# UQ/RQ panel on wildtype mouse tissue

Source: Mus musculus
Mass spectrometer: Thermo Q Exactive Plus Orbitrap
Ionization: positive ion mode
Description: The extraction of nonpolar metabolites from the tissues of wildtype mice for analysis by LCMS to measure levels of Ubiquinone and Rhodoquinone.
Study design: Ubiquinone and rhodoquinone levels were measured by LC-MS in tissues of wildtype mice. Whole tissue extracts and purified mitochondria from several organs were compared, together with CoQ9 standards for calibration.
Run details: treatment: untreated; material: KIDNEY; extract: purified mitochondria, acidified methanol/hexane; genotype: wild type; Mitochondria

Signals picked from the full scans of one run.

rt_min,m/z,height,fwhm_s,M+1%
9.90,818.438,1.8e5,14,-
9.90,912.443,4.5e4,1,-
9.90,900.563,1.2e5,1,-
9.90,779.512,4.7e4,1,-
9.90,936.463,4.5e4,1,-
9.90,778.545,7.0e4,5,-
9.90,891.463,6.0e4,1,-
9.90,816.547,5.6e4,1,-
9.90,647.456,1.1e5,13,-
9.90,809.614,7.3e4,2,-
9.90,832.592,5.7e4,1,-
9.90,845.454,5.7e4,2,-
9.90,980.298,4.6e4,3,-
9.90,853.471,4.0e4,1,-
9.90,885.792,4.0e4,15,-
9.91,874.784,5.6e4,9,64
9.91,975.454,4.4e4,1,-
9.91,912.573,4.2e4,1,-
9.91,790.420,1.5e5,2,-
9.91,972.441,5.8e4,1,-
9.91,970.470,5.4e4,3,-
9.91,744.562,5.4e4,2,-
9.91,982.296,4.6e4,3,-
9.91,803.496,8.3e4,5,-
9.91,801.695,7.4e4,2,-
9.91,765.236,9.9e4,8,-
9.91,852.432,5.6e4,1,-
9.91,809.515,5.4e4,1,-
9.91,763.603,1.0e5,9,-
9.91,967.478,5.1e4,1,-
9.92,829.490,4.0e4,2,-
9.92,804.989,1.5e5,10,-
9.92,809.589,6.5e4,1,-
9.92,858.531,4.9e4,1,-
9.92,935.470,4.9e4,5,-
9.92,765.150,4.3e4,1,-
9.92,867.460,4.1e4,2,-
9.92,736.559,4.0e4,2,-
9.92,819.441,1.0e5,13,-
9.92,857.759,5.7e4,7,-
